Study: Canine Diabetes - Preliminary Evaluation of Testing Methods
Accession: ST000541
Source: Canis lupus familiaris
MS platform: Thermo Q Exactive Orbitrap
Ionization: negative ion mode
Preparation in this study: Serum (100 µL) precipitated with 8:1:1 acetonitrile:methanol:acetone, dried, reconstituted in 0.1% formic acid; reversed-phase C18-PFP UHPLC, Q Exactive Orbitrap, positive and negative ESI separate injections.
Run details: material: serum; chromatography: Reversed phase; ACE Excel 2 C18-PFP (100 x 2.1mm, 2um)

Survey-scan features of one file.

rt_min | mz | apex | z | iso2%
0.84 | 228.9964 | 1.3e6 | 1 | -
0.84 | 110.9756 | 9.2e5 | - | -
0.85 | 149.0455 | 2.2e6 | 1 | 1
0.86 | 187.0472 | 1.6e6 | 1 | -
0.86 | 269.0543 | 1.6e6 | 1 | 31
0.86 | 182.0129 | 7.8e5 | 1 | 5
0.87 | 323.0731 | 9.6e5 | 1 | -
0.87 | 75.0082 | 7.9e5 | - | -
0.87 | 233.0778 | 7.1e5 | 1 | -
0.88 | 276.0658 | 7.9e5 | 1 | 4
0.88 | 118.9986 | 1.2e6 | - | -
0.88 | 215.1400 | 7.6e5 | 1 | -
0.89 | 188.0208 | 1.0e6 | 1 | 32
0.89 | 154.0622 | 7.6e5 | 1 | -
0.89 | 166.0388 | 2.9e6 | 1 | 34
0.89 | 198.0496 | 1.5e6 | 1 | -
0.89 | 297.1081 | 9.7e5 | 1 | 32
0.90 | 130.0622 | 2.2e7 | 1 | -
0.90 | 88.0401 | 6.8e6 | 1 | -
0.90 | 261.1315 | 1.8e6 | 1 | -
0.90 | 160.0615 | 1.0e6 | 1 | -
0.90 | 274.1044 | 7.4e5 | 1 | -
0.90 | 178.9834 | 2.2e6 | 1 | 2
0.90 | 220.9394 | 1.5e6 | - | -
0.90 | 283.1136 | 8.3e5 | 1 | -
0.91 | 188.1040 | 2.4e6 | 1 | -
0.92 | 103.0034 | 1.5e6 | 1 | -
0.92 | 157.0366 | 2.5e6 | 1 | -
0.93 | 291.1673 | 7.6e5 | 1 | -
0.94 | 250.0930 | 5.4e6 | 1 | 2
0.94 | 340.0882 | 3.6e6 | 1 | 3
0.94 | 196.0745 | 2.5e6 | 1 | 31
0.94 | 501.1938 | 8.0e5 | 1 | -
0.94 | 206.1033 | 8.6e6 | 1 | 1
0.94 | 146.0823 | 3.2e6 | 1 | -
0.95 | 119.0350 | 7.5e6 | - | -
0.95 | 281.0149 | 1.3e6 | - | -
0.96 | 155.0462 | 1.0e6 | 1 | -
0.96 | 334.1982 | 9.3e5 | 1 | 3
0.96 | 166.0179 | 5.1e6 | 1 | 5
0.96 | 226.9963 | 1.1e6 | 1 | -
0.97 | 173.0930 | 2.2e7 | 1 | 1
0.97 | 194.0491 | 8.9e6 | 1 | 4
0.97 | 209.0696 | 8.6e5 | 1 | 30
0.97 | 241.0805 | 8.9e5 | 1 | -
0.98 | 98.9488 | 7.9e5 | - | -
1.07 | 163.0248 | 7.5e5 | 1 | -
1.08 | 133.0143 | 6.2e6 | 1 | 1
1.08 | 144.0302 | 1.5e6 | 1 | -
1.08 | 196.0727 | 9.7e5 | 1 | -
1.08 | 118.0510 | 8.4e5 | 1 | -
1.09 | 146.0459 | 3.2e6 | 1 | 1
1.09 | 173.0567 | 1.2e6 | 1 | -
1.09 | 220.9394 | 3.8e6 | 1 | -
1.10 | 124.9914 | 2.4e7 | 1 | 4
1.10 | 160.0615 | 1.1e6 | 1 | -
1.10 | 215.0327 | 7.1e5 | 1 | 34
1.10 | 174.9560 | 1.8e6 | - | -
1.10 | 116.0717 | 4.0e6 | 1 | -
1.10 | 175.0247 | 1.5e6 | 1 | -
1.10 | 131.0350 | 1.1e6 | 1 | -
1.11 | 160.8420 | 1.7e6 | 1 | 97
1.12 | 119.0350 | 4.1e7 | 1 | 1
1.12 | 151.0070 | 7.8e5 | 1 | 5
1.13 | 187.0223 | 7.7e5 | 1 | -
1.13 | 112.9856 | 2.3e7 | 1 | 1
1.14 | 145.0618 | 8.4e5 | 1 | -
1.14 | 215.1035 | 8.1e5 | 1 | -
1.14 | 103.0034 | 1.0e6 | 1 | -
1.17 | 85.0039 | 1.0e6 | - | -
1.18 | 116.0352 | 3.0e6 | 1 | -
1.18 | 146.0822 | 2.7e6 | 1 | -
1.18 | 278.1243 | 8.0e5 | 1 | -
1.18 | 85.0040 | 1.1e6 | - | -
1.20 | 146.9830 | 8.2e5 | - | -
1.20 | 201.0016 | 1.4e6 | 1 | 3
1.21 | 157.0117 | 1.7e6 | - | -
1.21 | 224.0233 | 6.5e5 | 1 | -
1.21 | 201.0379 | 5.2e6 | 1 | 2
1.21 | 87.0085 | 2.6e6 | - | -
1.21 | 85.0040 | 1.1e6 | - | -
1.21 | 89.0239 | 2.9e8 | 1 | 1
1.21 | 133.0142 | 1.1e7 | 1 | 1
1.21 | 187.0418 | 7.5e6 | 1 | 1
1.21 | 186.0455 | 1.8e6 | - | -
1.21 | 263.0082 | 1.1e6 | 1 | -
1.21 | 149.0091 | 6.7e5 | - | -
1.22 | 131.0462 | 2.1e6 | 1 | -
1.22 | 278.1243 | 2.5e6 | 1 | -
1.22 | 188.0927 | 7.1e5 | 1 | -
1.25 | 187.1087 | 1.2e6 | 1 | -
1.25 | 160.8420 | 7.8e5 | - | -
1.25 | 162.8391 | 7.3e5 | - | -
1.27 | 187.0723 | 3.0e6 | 1 | 1
1.28 | 254.9815 | 3.0e6 | 1 | 4
1.39 | 148.0438 | 4.2e6 | 1 | 4
1.41 | 243.0620 | 3.4e6 | 1 | 2
1.41 | 333.0575 | 7.9e5 | 1 | -
1.49 | 156.9754 | 6.6e5 | - | -
1.52 | 147.0299 | 7.0e5 | 1 | 1
1.54 | 318.0941 | 8.7e6 | 1 | 3
1.54 | 362.0841 | 5.6e6 | 1 | 3
1.54 | 370.0555 | 1.4e6 | 1 | 5
1.55 | 272.0887 | 1.0e7 | 1 | 2
1.55 | 308.0655 | 2.6e6 | 1 | 30
1.55 | 174.9560 | 1.7e6 | 1 | 1
1.57 | 123.0565 | 8.2e5 | 1 | -
1.58 | 133.0507 | 8.0e5 | - | -
1.62 | 129.0194 | 1.3e6 | 1 | 1
1.64 | 89.0237 | 1.2e6 | - | -
1.67 | 89.0237 | 1.0e6 | - | -
1.72 | 160.0615 | 7.0e5 | 1 | -
1.73 | 89.0238 | 9.5e5 | - | -
1.75 | 96.9598 | 8.4e6 | - | -
1.77 | 208.9373 | 9.3e5 | 1 | 5
1.78 | 128.0353 | 1.8e7 | 1 | 1
1.79 | 167.0210 | 1.2e7 | 1 | 1
1.79 | 257.0163 | 2.4e6 | 1 | 2
1.79 | 264.9882 | 1.2e6 | - | -
1.87 | 130.0509 | 8.9e5 | 1 | -
1.88 | 191.0197 | 1.9e6 | - | -
1.97 | 153.0669 | 8.2e5 | 1 | -
1.98 | 135.0313 | 5.8e6 | 1 | -
1.98 | 125.0220 | 1.0e6 | - | -
2.00 | 101.0242 | 4.3e6 | 1 | -
2.00 | 186.9924 | 6.8e5 | - | -
2.06 | 117.0193 | 8.4e5 | 1 | -
2.07 | 302.0992 | 3.1e6 | 1 | 2
2.07 | 256.0938 | 1.9e6 | 1 | -
2.07 | 346.0889 | 1.6e6 | 1 | 3
2.07 | 292.0704 | 6.7e5 | 1 | 32
2.08 | 229.0691 | 9.6e5 | 1 | -
2.09 | 171.0274 | 3.6e6 | - | -
2.09 | 232.9978 | 1.0e6 | 1 | -
2.09 | 103.0398 | 1.2e8 | 1 | -
2.09 | 215.0731 | 2.9e6 | 1 | 2
2.10 | 147.0299 | 1.3e7 | 1 | 1
2.10 | 175.0247 | 9.2e5 | - | -
2.10 | 214.0769 | 6.8e5 | - | -
2.10 | 163.0248 | 9.6e5 | 1 | -
2.10 | 139.0071 | 3.3e6 | - | -
2.10 | 105.0439 | 7.4e5 | - | -
2.11 | 220.9394 | 3.7e6 | - | -
2.11 | 162.8391 | 7.7e5 | - | -
2.11 | 174.0771 | 7.5e5 | - | -
2.14 | 130.0873 | 1.0e6 | 1 | -
2.16 | 188.0564 | 1.5e6 | - | -
2.20 | 130.0510 | 2.6e6 | 1 | -
2.27 | 121.0328 | 7.2e5 | - | -
2.27 | 117.0193 | 1.0e7 | 1 | 1
2.29 | 215.0173 | 1.6e6 | - | -
2.30 | 88.9876 | 6.6e7 | 1 | 1
2.30 | 147.0298 | 7.9e6 | 1 | 1
2.30 | 101.0243 | 2.2e6 | 1 | -
2.31 | 103.0398 | 2.3e8 | 1 | 1
2.31 | 229.0691 | 4.7e6 | 1 | -
2.32 | 291.0397 | 9.2e5 | - | -
2.35 | 232.9977 | 7.1e5 | 1 | -
2.36 | 171.0274 | 2.0e6 | 1 | -
2.36 | 215.0731 | 1.4e6 | 1 | -
2.37 | 160.8420 | 7.2e5 | - | -
2.37 | 234.9914 | 6.8e5 | 1 | 8
2.37 | 145.0618 | 6.8e5 | 1 | -
2.37 | 116.9829 | 8.6e6 | 1 | -
2.38 | 174.0770 | 8.1e5 | - | -
2.38 | 130.0873 | 1.4e6 | 1 | -
2.40 | 220.9394 | 4.0e6 | - | -
2.42 | 151.0261 | 1.2e7 | 1 | 1
2.43 | 241.0214 | 1.3e6 | - | -
2.48 | 189.0404 | 6.5e6 | 1 | -
2.52 | 233.0123 | 1.4e6 | 1 | -
2.98 | 161.0455 | 1.7e6 | - | -
2.99 | 116.0717 | 7.6e5 | 1 | -
3.02 | 167.0349 | 8.2e5 | - | -
3.07 | 115.0400 | 7.8e5 | - | -
3.35 | 180.0666 | 3.6e6 | 1 | -
3.35 | 248.0539 | 8.3e5 | 1 | 1
4.04 | 117.0557 | 1.5e6 | - | -
4.05 | 188.9863 | 3.3e6 | - | -
4.42 | 382.0989 | 2.2e6 | - | -
4.80 | 306.9255 | 1.2e6 | - | -
5.12 | 156.9754 | 8.4e5 | - | -
5.34 | 235.0822 | 9.5e5 | 1 | -
5.95 | 185.0430 | 1.7e6 | - | -
5.95 | 229.0328 | 7.4e5 | - | -
5.96 | 117.0557 | 5.8e7 | 1 | 1
5.96 | 257.1006 | 7.3e5 | 1 | 1
6.06 | 206.0337 | 6.6e5 | 1 | 33
6.07 | 216.0625 | 8.9e5 | 1 | -
6.07 | 222.0286 | 3.0e6 | 1 | 32
6.07 | 170.0571 | 9.2e5 | 1 | -
6.08 | 232.0574 | 3.4e6 | 1 | 2
6.08 | 186.0520 | 1.2e6 | - | -
6.08 | 187.0600 | 1.1e6 | 1 | -
6.10 | 267.0734 | 3.3e7 | 1 | 1
6.10 | 303.0501 | 1.6e6 | 1 | 32
6.10 | 335.0609 | 1.6e6 | 1 | 2
6.10 | 357.0687 | 4.4e6 | 1 | 2
6.10 | 535.1541 | 2.9e6 | 1 | 6
6.10 | 208.0648 | 1.0e6 | - | -
6.10 | 135.0306 | 7.8e5 | 1 | -
6.10 | 313.0790 | 6.9e5 | 1 | -
6.21 | 220.9394 | 2.3e6 | 1 | -
6.22 | 164.0717 | 9.5e6 | 1 | 1
6.22 | 232.0590 | 1.5e6 | 1 | -
6.22 | 72.9925 | 9.4e5 | 1 | -
6.22 | 294.0296 | 7.7e5 | 1 | -
6.22 | 100.0038 | 1.9e6 | - | -
6.23 | 282.0843 | 3.6e6 | 1 | 1
6.23 | 372.0795 | 9.7e5 | 1 | 3
6.23 | 328.0898 | 8.1e5 | 1 | -
6.25 | 218.9968 | 9.6e6 | 1 | 4
6.31 | 85.0040 | 1.5e6 | - | -
6.35 | 171.0663 | 3.5e6 | 1 | 1
6.36 | 300.0836 | 5.1e6 | 1 | 2
6.50 | 130.0874 | 3.6e6 | 1 | -
6.50 | 200.1292 | 9.2e5 | 1 | -
6.60 | 88.0037 | 8.7e5 | - | -
6.63 | 218.1033 | 1.5e6 | 1 | 1
6.73 | 130.0874 | 9.4e6 | 1 | -
6.73 | 200.1292 | 2.4e6 | 1 | 1
6.73 | 268.1166 | 7.3e5 | 1 | -
6.75 | 144.0666 | 1.8e6 | 1 | 1
6.81 | 218.9968 | 1.1e6 | 1 | 1
6.84 | 261.1342 | 6.0e6 | 1 | 2
6.84 | 175.0611 | 2.8e6 | 1 | 1
6.87 | 197.0431 | 1.6e6 | 1 | 1
6.87 | 129.0558 | 4.3e7 | 1 | 1
6.87 | 188.0676 | 7.7e5 | 1 | -
6.87 | 206.0337 | 7.4e5 | 1 | 31
6.87 | 288.0183 | 6.7e5 | 1 | 4
6.87 | 171.0650 | 5.1e6 | 1 | 1
6.87 | 123.0566 | 8.8e5 | 1 | -
6.88 | 380.1561 | 1.3e6 | 1 | 3
6.88 | 239.0523 | 8.6e5 | - | -
6.88 | 249.0628 | 6.7e5 | 1 | -
6.90 | 346.0890 | 1.0e6 | - | -
6.90 | 330.0942 | 8.0e5 | 1 | -
6.93 | 83.0246 | 1.1e6 | - | -
7.04 | 145.0507 | 2.2e6 | 1 | -
7.07 | 208.0615 | 8.9e6 | 1 | 1
7.07 | 276.0488 | 7.7e5 | 1 | 3
7.10 | 158.0822 | 8.8e6 | 1 | 1
7.16 | 259.1297 | 8.6e5 | 1 | -
7.18 | 279.1018 | 8.3e5 | 1 | 4
7.23 | 141.0558 | 2.0e6 | 1 | -
7.23 | 160.8421 | 8.7e5 | - | -
7.24 | 217.0175 | 3.6e7 | 1 | 4
7.24 | 285.0049 | 1.6e6 | 1 | 4
7.24 | 162.8391 | 8.2e5 | 1 | 31
7.26 | 132.8679 | 1.4e6 | - | -
7.26 | 134.8655 | 1.5e6 | - | -
7.26 | 383.1207 | 9.3e5 | 1 | 3
7.26 | 190.0544 | 7.1e5 | 1 | 4
7.34 | 259.1297 | 3.5e6 | 1 | -
7.38 | 125.0245 | 1.1e6 | 1 | -
7.38 | 164.0717 | 2.3e6 | 1 | -
7.38 | 234.1134 | 8.8e5 | 1 | -
7.39 | 172.9913 | 2.0e6 | 1 | 5
7.42 | 175.0611 | 2.7e6 | - | -
7.42 | 190.0543 | 1.6e6 | 1 | 4
7.43 | 129.0558 | 4.4e7 | 1 | 1
7.43 | 261.1342 | 6.7e6 | 1 | 2
7.43 | 259.0135 | 6.5e5 | 1 | -
7.43 | 197.0431 | 2.0e6 | 1 | -
7.43 | 131.0713 | 7.4e5 | 1 | -
7.47 | 181.0506 | 6.8e6 | 1 | 1
7.53 | 230.9968 | 1.3e6 | 1 | 4
7.54 | 174.9560 | 3.9e6 | - | -
7.57 | 109.0658 | 9.4e5 | 1 | -
7.59 | 131.0714 | 1.1e6 | 1 | -
7.62 | 129.0558 | 7.0e6 | 1 | 1
7.62 | 156.0667 | 1.2e6 | 1 | -
7.62 | 230.1033 | 2.1e6 | 1 | 2
7.62 | 274.0889 | 1.0e6 | 1 | -
7.63 | 203.0827 | 3.5e7 | 1 | 1
7.63 | 206.1012 | 7.4e6 | 1 | 1
7.63 | 271.0700 | 5.0e6 | 1 | 2
7.63 | 410.1913 | 1.5e6 | 1 | 7
7.63 | 348.1299 | 1.2e6 | 1 | 3
7.63 | 432.1732 | 8.2e5 | 1 | 5
7.63 | 407.1724 | 3.6e6 | 1 | 5
7.63 | 429.1543 | 1.9e6 | 1 | 5
7.64 | 312.0725 | 1.3e6 | 1 | 3
7.64 | 333.0406 | 7.2e5 | - | -
7.65 | 173.0931 | 8.1e5 | 1 | -
7.69 | 188.0353 | 4.8e6 | 1 | 1
7.75 | 293.1142 | 7.8e5 | 1 | -
7.81 | 131.0714 | 1.1e7 | 1 | 1
7.81 | 199.0587 | 7.4e5 | 1 | -
7.81 | 167.0383 | 3.3e6 | 1 | 4
7.81 | 203.0019 | 8.7e5 | 1 | 4
7.81 | 231.0331 | 7.1e5 | 1 | 5
7.85 | 159.0663 | 7.4e5 | 1 | -
7.88 | 158.0823 | 2.3e6 | 1 | 1
7.98 | 222.0263 | 6.7e5 | 1 | 10
7.99 | 131.0714 | 3.2e7 | 1 | 1
7.99 | 199.0587 | 2.1e6 | 1 | 1
8.05 | 172.0979 | 1.9e7 | 1 | 1
8.05 | 240.0853 | 1.3e6 | 1 | 2
8.05 | 165.0193 | 9.8e5 | 1 | -
8.09 | 203.0826 | 1.1e6 | 1 | -
8.10 | 158.0822 | 5.3e6 | 1 | 1
8.11 | 215.0826 | 3.4e6 | 1 | 1
8.11 | 218.1013 | 9.0e5 | 1 | -
8.23 | 186.1134 | 7.9e5 | 1 | -
8.23 | 172.0979 | 1.1e8 | 1 | 1
8.23 | 240.0853 | 4.3e6 | 1 | 1
8.23 | 345.2029 | 3.7e6 | 1 | 3
8.23 | 130.0874 | 3.3e6 | 1 | -
8.23 | 367.1847 | 1.6e6 | 1 | 3
8.23 | 302.0557 | 1.1e6 | 1 | -
8.23 | 230.0563 | 1.0e6 | 1 | 32
8.23 | 208.0745 | 1.0e6 | - | -
8.25 | 212.0022 | 8.9e6 | 1 | 4
8.26 | 158.0823 | 1.9e6 | 1 | -
8.27 | 192.0666 | 9.5e6 | 1 | 1
8.27 | 260.0539 | 7.3e5 | 1 | -
8.45 | 195.0662 | 7.2e5 | 1 | -
8.45 | 204.0698 | 9.5e6 | 1 | 4
8.45 | 272.0574 | 8.1e5 | 1 | 5
8.49 | 165.0556 | 1.8e6 | 1 | 1
8.51 | 232.0825 | 5.9e7 | 1 | 2
8.51 | 158.0095 | 8.6e6 | 1 | 1
8.52 | 300.0699 | 2.5e6 | 1 | 2
8.52 | 160.8421 | 1.8e6 | 1 | 94
8.52 | 115.0035 | 7.7e5 | 1 | -
8.55 | 121.0296 | 9.6e5 | 1 | -
8.56 | 173.0819 | 5.2e6 | 1 | 1
8.57 | 168.9894 | 1.2e6 | 1 | -
8.58 | 212.9791 | 1.2e6 | 1 | -
8.63 | 209.0455 | 1.4e6 | 1 | 1
8.65 | 187.0975 | 8.5e5 | 1 | 1
8.66 | 192.0666 | 1.0e6 | 1 | 1
8.66 | 187.0070 | 7.5e5 | 1 | 5
8.73 | 165.0557 | 6.6e6 | 1 | 1
8.75 | 171.0663 | 1.0e6 | 1 | 1
8.76 | 201.0227 | 4.6e6 | 1 | 4
8.77 | 206.0821 | 4.0e6 | 1 | 1
8.80 | 174.9560 | 4.9e6 | - | -
8.80 | 230.9967 | 6.0e6 | 1 | 4
9.01 | 361.2232 | 6.8e5 | 1 | 3
9.19 | 245.0930 | 1.6e6 | 1 | 2
9.20 | 200.1292 | 1.3e6 | 1 | 1
9.21 | 350.1509 | 1.4e6 | 1 | 3
9.22 | 187.0975 | 7.8e6 | 1 | 1
9.22 | 209.0794 | 8.1e5 | 1 | 1
9.24 | 204.0665 | 3.2e6 | 1 | 1
9.25 | 186.1135 | 8.7e5 | - | -
9.28 | 145.0870 | 7.5e5 | 1 | -
9.35 | 218.0855 | 1.1e6 | 1 | 5
9.39 | 389.0912 | 7.3e5 | 1 | 5
9.40 | 199.0070 | 8.4e5 | 1 | 5
9.47 | 182.9885 | 7.3e5 | 1 | -
9.52 | 385.1617 | 6.9e5 | 1 | 3
9.58 | 199.0975 | 2.8e6 | 1 | 1
9.80 | 106.0409 | 9.1e5 | 1 | -
9.85 | 201.1132 | 2.7e6 | 1 | 1
9.88 | 407.2075 | 1.0e6 | 1 | 4
9.88 | 214.1449 | 7.7e5 | 1 | 1
9.91 | 106.0409 | 7.2e5 | 1 | -
9.93 | 213.1132 | 1.0e6 | 1 | 1
9.97 | 141.0496 | 6.2e6 | 1 | 1
9.97 | 106.0409 | 6.6e5 | 1 | -
9.99 | 214.1448 | 1.5e6 | 1 | -
9.99 | 137.0244 | 8.2e5 | 1 | -
9.99 | 514.2842 | 5.6e6 | 1 | 8
10.00 | 160.8421 | 1.0e6 | - | -
10.00 | 162.8392 | 8.6e5 | - | -
10.00 | 348.1063 | 4.3e6 | 1 | -
10.00 | 410.0766 | 8.1e5 | 1 | 3
10.00 | 163.0401 | 2.2e6 | 1 | -
10.00 | 119.0502 | 2.1e6 | 1 | -
10.00 | 316.0957 | 1.4e6 | 1 | 35
10.00 | 206.0458 | 9.7e7 | 1 | 1
10.00 | 280.1189 | 8.4e7 | 1 | 2
10.00 | 561.2452 | 1.2e7 | 1 | 7
10.00 | 583.2271 | 5.8e6 | 1 | 7
10.02 | 88.9876 | 7.3e5 | - | -
10.04 | 91.0032 | 9.3e6 | 1 | -
10.04 | 269.1394 | 9.7e5 | 1 | 2
10.05 | 232.1012 | 8.4e5 | 1 | 5
10.09 | 357.1013 | 2.0e6 | 1 | 4
10.29 | 196.0251 | 2.5e6 | 1 | 1
10.32 | 271.1550 | 1.4e6 | 1 | 2
10.34 | 369.2280 | 2.2e6 | 1 | 4
10.41 | 225.1132 | 1.1e6 | 1 | 1
10.49 | 253.1080 | 2.5e6 | 1 | 2
10.55 | 242.1761 | 3.0e6 | 1 | 1
10.55 | 168.0302 | 6.7e5 | 1 | -
10.62 | 225.1496 | 9.4e5 | 1 | 2
10.63 | 83.0246 | 8.1e5 | 1 | -
10.63 | 106.0409 | 1.6e6 | 1 | 1
10.67 | 335.1248 | 7.5e5 | 1 | 3
10.70 | 293.1394 | 9.2e5 | 1 | -
10.88 | 156.0666 | 5.0e7 | 1 | 1
10.88 | 230.1396 | 3.0e7 | 1 | 1
10.88 | 298.1270 | 3.7e6 | 1 | -
10.88 | 483.2687 | 1.2e6 | 1 | 6
10.88 | 288.0983 | 7.2e5 | - | -
